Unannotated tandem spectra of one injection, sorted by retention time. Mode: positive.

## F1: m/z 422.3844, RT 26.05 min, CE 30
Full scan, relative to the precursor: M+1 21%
52.0820 90
174.0615 90
177.1199 89
255.9565 100

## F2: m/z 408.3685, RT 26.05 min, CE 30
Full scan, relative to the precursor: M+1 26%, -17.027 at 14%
53.6153 76
54.5631 79
66.7000 77
75.0151 75
91.3583 100
134.1287 98

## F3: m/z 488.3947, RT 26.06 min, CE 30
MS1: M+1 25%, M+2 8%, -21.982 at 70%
52.3984 88
60.3616 93
95.2562 90
229.9300 100
385.0558 81

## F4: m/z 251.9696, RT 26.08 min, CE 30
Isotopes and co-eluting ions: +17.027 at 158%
102.1279 100
123.0424 23
164.0590 25
191.1627 21

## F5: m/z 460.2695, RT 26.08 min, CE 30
119.0857 68
129.0434 19
159.0653 100
383.3157 58

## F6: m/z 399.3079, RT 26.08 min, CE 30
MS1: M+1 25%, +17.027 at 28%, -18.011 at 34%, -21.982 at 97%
55.7087 22
57.0409 21
63.6674 25
364.4088 19
399.3089 100

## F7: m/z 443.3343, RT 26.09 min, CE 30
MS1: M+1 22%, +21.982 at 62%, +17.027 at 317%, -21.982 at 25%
50.0326 12
56.5802 11
78.3571 12
84.7216 13
95.7600 12
171.2925 13
274.2902 15
443.3362 100

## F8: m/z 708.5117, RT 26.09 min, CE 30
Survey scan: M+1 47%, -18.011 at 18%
310.8116 36
419.4549 32
495.2717 57
551.3306 90
607.3926 100
663.4537 41

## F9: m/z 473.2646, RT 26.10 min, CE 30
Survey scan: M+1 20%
54.5863 17
59.0603 100
79.6618 23
88.1120 29
105.2750 18
108.4003 19
116.2998 20
167.5308 18

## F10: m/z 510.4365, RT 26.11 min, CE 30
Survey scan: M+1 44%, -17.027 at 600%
163.8514 100
256.1219 71
375.0489 80
440.7534 69
448.5215 72

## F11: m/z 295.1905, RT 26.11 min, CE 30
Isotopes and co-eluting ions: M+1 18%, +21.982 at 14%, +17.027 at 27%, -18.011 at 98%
105.1412 82
169.5001 83
172.0733 94
285.0838 100

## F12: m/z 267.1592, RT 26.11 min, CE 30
61.0783 100
102.9449 89
166.9511 97
235.7899 93

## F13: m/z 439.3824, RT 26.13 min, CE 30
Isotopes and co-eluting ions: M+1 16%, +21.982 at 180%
50.0742 73
51.2313 69
100.4639 100
110.5188 78
133.7005 73
152.4062 67
163.4370 72

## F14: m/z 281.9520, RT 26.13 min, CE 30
104.9925 100
163.1122 52
177.2757 52

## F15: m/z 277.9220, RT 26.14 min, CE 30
58.4536 25
59.3893 24
70.3462 24
77.6335 20
82.3090 22
87.4646 24
92.1590 23
107.9671 100
146.1538 29
213.6102 22

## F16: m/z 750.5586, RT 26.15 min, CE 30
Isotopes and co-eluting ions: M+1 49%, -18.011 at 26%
88.1119 100
101.0912 2
126.1571 3
220.1495 2

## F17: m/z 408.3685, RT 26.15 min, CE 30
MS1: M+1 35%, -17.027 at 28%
51.5690 100
62.8423 77
64.4349 96
70.5127 88
75.7914 77
195.0720 79

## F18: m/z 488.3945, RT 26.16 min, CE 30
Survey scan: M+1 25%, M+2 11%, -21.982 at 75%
52.9625 100
118.0703 93
246.9167 89
269.9383 98

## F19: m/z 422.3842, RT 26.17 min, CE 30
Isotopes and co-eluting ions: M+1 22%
52.9855 87
57.2812 88
58.1297 88
60.1622 85
80.0037 82
129.6203 84
174.4042 79
236.5079 100
409.1265 91

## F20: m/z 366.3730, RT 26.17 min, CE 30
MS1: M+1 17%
50.2023 52
366.3748 100

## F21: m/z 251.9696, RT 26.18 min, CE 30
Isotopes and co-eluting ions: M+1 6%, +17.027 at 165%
50.0449 21
102.1275 100
114.9307 20
235.1383 24

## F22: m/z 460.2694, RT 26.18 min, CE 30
119.0855 44
159.0656 100
289.6834 18
383.3160 74
440.0553 21

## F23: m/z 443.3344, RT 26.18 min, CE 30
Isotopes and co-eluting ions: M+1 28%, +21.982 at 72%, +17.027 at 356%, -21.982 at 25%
59.8997 12
201.0140 12
213.0941 11
312.7634 11
368.3476 12
443.3326 100

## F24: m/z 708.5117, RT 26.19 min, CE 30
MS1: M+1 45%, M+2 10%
154.9002 24
495.2663 100
551.3307 75
607.3911 60
663.4585 31

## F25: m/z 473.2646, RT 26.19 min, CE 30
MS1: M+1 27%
56.4863 16
59.0603 100
103.1942 18
125.4239 19
413.1756 20

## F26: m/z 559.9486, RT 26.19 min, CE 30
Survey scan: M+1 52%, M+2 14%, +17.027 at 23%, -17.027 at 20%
211.9104 42
244.1495 44
320.1088 58
365.1546 45
525.9017 100
543.9069 73

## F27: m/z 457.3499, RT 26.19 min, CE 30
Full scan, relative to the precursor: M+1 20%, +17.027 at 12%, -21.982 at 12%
60.3080 19
68.4840 19
109.5939 20
109.7419 18
144.6020 22
160.0529 20
258.3173 19
457.3525 100

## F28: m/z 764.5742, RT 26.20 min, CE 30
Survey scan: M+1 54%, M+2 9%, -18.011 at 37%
102.1276 100
121.3509 4
121.7805 5
142.5135 4
223.1994 4
728.6655 5

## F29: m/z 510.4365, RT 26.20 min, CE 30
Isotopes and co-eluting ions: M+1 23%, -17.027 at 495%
66.6925 100
73.7762 85
76.3255 89
158.3883 77
229.9500 78
247.5025 94
283.1769 82

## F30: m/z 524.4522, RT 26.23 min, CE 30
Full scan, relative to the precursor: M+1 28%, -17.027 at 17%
60.0384 100
75.2706 79
106.1842 89
130.2946 95
184.7915 87
246.3443 80
286.1083 99
331.4344 86

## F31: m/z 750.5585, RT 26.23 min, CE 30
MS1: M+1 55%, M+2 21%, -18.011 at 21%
88.1120 100
112.0003 3
128.9445 3
393.4619 3
457.2656 3

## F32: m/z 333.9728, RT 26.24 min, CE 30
51.4724 38
74.4026 41
79.6445 48
101.4074 41
104.9923 100
112.8150 48
117.2369 42
183.0134 45
184.6854 41

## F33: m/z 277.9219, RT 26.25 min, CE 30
51.0316 34
66.8799 53
89.0614 35
107.9669 100
132.1379 73
146.1529 51

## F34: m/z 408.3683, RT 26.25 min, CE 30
73.9218 82
80.1748 89
211.7704 100

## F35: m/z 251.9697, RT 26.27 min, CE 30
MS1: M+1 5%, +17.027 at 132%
102.1278 100
158.2130 24
189.8475 27

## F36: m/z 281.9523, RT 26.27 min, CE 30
55.7786 23
66.3489 22
67.3984 25
68.6188 23
70.8312 24
104.9922 100
136.1689 20

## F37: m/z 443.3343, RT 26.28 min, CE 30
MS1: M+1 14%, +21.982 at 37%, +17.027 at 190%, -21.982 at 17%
59.0606 8
112.0516 7
412.4274 7
443.3343 100

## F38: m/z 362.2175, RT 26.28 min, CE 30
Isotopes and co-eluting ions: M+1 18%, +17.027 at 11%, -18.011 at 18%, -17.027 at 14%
59.7448 80
61.2693 100
80.7025 82
112.6848 74
125.1720 78

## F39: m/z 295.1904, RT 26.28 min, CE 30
67.5886 100
77.3329 99
164.8797 100

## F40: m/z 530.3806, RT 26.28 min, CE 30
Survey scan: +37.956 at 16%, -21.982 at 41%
59.0601 100
169.1035 75
183.7921 80
472.4727 69

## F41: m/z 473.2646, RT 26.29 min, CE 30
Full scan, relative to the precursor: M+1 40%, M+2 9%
59.0603 100
68.0019 24
113.8879 35
148.0569 22

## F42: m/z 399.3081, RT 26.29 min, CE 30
79.1639 26
86.4091 21
102.1278 26
157.1511 23
399.3092 100

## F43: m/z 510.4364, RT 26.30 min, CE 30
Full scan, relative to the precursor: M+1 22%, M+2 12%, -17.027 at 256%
72.9848 91
120.0018 83
132.1515 95
133.0871 100
164.9775 95
193.1556 96

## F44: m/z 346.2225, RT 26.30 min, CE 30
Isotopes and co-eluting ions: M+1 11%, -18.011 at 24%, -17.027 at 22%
55.4929 100
55.6316 97
71.1310 84
71.1925 86
215.4571 92
247.0475 83
264.7977 99

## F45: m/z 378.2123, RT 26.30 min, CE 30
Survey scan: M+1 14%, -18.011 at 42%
51.9263 100
67.6003 98
93.8068 98
120.6687 94
265.0270 94

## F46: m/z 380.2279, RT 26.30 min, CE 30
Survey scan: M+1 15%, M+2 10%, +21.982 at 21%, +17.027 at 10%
51.7551 97
81.3255 100
95.1458 100

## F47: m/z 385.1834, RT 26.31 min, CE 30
97.0648 76
109.0648 100
220.9325 37

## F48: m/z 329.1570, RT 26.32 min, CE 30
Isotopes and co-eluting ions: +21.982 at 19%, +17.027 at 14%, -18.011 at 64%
56.7000 91
57.2612 89
255.1161 100
288.6926 100
303.9998 98

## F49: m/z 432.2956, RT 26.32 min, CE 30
88.1121 34
104.9920 89
152.1608 10
186.9953 100

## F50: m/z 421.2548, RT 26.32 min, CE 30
52.0976 59
59.0605 100
81.3932 52
127.4188 53
152.0204 49

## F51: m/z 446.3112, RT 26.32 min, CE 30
88.1121 76
104.9924 100
195.1294 26
378.8361 31

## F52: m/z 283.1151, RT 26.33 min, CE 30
53.0211 23
76.2714 18
104.9924 100
154.5586 22
180.5121 21
283.1183 24

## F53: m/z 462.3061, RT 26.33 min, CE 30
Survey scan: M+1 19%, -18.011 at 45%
55.9397 58
56.0028 49
62.0854 48
62.8900 56
78.0532 54
88.1124 100
100.0890 61
133.9833 77
185.7984 56
284.3014 52

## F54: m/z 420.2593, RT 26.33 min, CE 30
50.8317 100
53.8032 95
80.5937 98
221.1723 96
399.7002 92

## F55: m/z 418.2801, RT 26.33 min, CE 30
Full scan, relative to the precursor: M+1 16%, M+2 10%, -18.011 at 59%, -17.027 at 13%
67.3561 39
78.6635 33
79.4756 36
88.1121 100
99.2087 35
197.6179 41
236.8795 37
329.9348 46

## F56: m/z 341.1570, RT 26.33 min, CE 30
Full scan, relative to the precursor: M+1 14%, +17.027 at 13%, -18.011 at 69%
53.5742 55
55.1074 64
62.6883 65
71.9144 56
138.0950 60
341.1555 100

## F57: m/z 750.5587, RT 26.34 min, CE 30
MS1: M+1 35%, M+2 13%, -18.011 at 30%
88.1121 100
93.8939 10
334.3718 9
570.3468 11

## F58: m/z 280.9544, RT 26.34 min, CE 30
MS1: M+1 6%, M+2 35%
74.9628 5
75.1091 5
104.9921 100
254.1477 5

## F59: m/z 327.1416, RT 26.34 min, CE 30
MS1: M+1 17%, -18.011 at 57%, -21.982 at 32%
51.0642 100
119.1436 91
200.0704 98
235.8300 99

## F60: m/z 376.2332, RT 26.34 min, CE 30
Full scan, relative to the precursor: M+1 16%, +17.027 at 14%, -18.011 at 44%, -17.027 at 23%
88.1119 100
148.0117 35
149.1730 36
261.9778 43
350.2715 38

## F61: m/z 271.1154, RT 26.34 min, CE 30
60.9833 12
104.9922 100
106.9958 19
107.9667 65
140.1049 24
154.1204 31
182.0983 13

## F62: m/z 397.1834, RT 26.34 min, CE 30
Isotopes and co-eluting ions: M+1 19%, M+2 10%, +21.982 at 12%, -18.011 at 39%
59.2436 86
77.2677 82
77.4490 83
83.1152 79
102.6966 100
120.5970 82
135.1055 100
252.4352 77
390.3210 84

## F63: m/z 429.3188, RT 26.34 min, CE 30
59.0605 32
70.0086 31
332.9072 31
429.3210 100

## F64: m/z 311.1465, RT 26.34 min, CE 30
77.8895 92
174.8593 100
185.8560 93
271.1559 78
271.8633 84

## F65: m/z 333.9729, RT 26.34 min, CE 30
54.1049 31
57.6191 35
63.1694 38
81.5479 33
82.1765 37
90.2866 33
92.7777 32
104.9923 100
118.4774 37
133.0269 34
181.3450 33
190.5298 39
199.3661 41
209.7980 31

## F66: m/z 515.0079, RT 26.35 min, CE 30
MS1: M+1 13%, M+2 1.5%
88.1121 2
104.9921 47
123.0417 2
186.9734 4
186.9952 100
268.9981 61
269.0342 3

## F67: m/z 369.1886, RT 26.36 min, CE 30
59.1649 15
76.6229 19
84.6319 16
104.9921 100
114.2858 17
142.5456 17
146.9132 21
172.5221 17

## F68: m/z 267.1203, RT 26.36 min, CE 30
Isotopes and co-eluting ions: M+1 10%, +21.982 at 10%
60.9937 43
64.0073 53
71.0138 42
74.9631 51
82.0139 42
117.1411 42
263.1336 51
267.1201 100

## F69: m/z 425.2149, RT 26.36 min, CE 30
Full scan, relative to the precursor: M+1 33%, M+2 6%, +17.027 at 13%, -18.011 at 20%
94.7682 100
104.3895 99
223.1204 83
252.5483 90
273.6694 94
382.0063 86

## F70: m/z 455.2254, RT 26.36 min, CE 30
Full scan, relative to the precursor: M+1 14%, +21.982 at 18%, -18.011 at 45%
79.9246 82
95.0052 90
209.0798 100
267.1221 89

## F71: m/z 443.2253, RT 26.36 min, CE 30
237.0599 81
255.1190 100

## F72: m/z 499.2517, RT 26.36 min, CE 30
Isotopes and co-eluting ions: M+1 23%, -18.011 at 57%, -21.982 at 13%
53.9520 92
63.9116 100
123.6870 88
137.4964 100
355.1624 96

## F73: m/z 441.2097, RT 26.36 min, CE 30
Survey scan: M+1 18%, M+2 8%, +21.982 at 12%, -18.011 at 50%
59.0603 100
123.0416 95
138.8873 73
312.3153 100

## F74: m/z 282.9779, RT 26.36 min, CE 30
91.1234 7
104.9922 100
105.9955 9
118.9719 21
141.0914 7

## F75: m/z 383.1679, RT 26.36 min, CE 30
65.1772 93
74.5827 94
79.2006 100
89.2399 93
154.8800 84

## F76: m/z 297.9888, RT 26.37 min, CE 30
114.1434 23
133.9819 100

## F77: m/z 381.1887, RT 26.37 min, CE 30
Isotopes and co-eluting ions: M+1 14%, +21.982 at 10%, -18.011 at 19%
132.1496 39
183.2249 41
262.2578 40
381.1885 100

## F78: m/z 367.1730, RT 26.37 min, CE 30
104.9924 100
120.9659 53
120.9873 84
202.9697 36

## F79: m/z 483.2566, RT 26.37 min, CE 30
52.2130 92
55.6621 93
111.3247 80
332.2671 100
344.1741 93

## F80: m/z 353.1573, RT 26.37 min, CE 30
75.9845 24
104.9919 100
186.9963 73
188.8372 20

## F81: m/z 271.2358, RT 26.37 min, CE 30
53.0713 7
104.9921 100
106.9967 17
107.9665 53
140.1045 9
154.1202 11
186.9955 15

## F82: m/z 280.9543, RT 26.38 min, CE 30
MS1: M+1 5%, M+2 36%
79.9676 6
88.8739 5
102.1229 6
104.9922 100
183.9436 6
225.8327 5

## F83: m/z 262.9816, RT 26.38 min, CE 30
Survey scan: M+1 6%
104.9921 100
132.1381 65
146.1542 21
177.1318 9

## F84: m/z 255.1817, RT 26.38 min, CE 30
77.0890 18
86.0603 23
104.0449 15
104.9917 35
170.1281 28
255.1809 100

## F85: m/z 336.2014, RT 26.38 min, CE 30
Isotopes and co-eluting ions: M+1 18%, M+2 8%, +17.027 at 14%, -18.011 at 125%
95.0723 88
128.9535 73
157.8862 85
173.0183 77
336.1986 100

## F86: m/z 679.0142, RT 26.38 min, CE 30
75.9240 28
186.9951 43
201.0169 36
268.9987 100
507.3433 30
639.2090 28

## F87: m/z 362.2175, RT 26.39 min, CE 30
59.9326 4
104.9921 100
153.9841 3
280.9536 8

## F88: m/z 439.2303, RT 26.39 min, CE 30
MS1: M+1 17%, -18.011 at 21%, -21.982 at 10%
78.9481 63
90.9100 63
294.7757 55
313.3756 55
325.7731 64
345.3184 56
439.2322 100

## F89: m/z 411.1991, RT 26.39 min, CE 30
50.6937 49
50.7933 49
64.1108 45
112.6607 47
164.9208 100
181.5861 45
411.1980 72

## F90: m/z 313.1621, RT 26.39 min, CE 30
62.9818 100
144.9850 36
181.0839 36
313.1621 48

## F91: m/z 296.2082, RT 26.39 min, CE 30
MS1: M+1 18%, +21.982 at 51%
128.9533 11
211.1558 22
296.2072 100

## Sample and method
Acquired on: Thermo Orbitrap ID-X Tribrid
Sample: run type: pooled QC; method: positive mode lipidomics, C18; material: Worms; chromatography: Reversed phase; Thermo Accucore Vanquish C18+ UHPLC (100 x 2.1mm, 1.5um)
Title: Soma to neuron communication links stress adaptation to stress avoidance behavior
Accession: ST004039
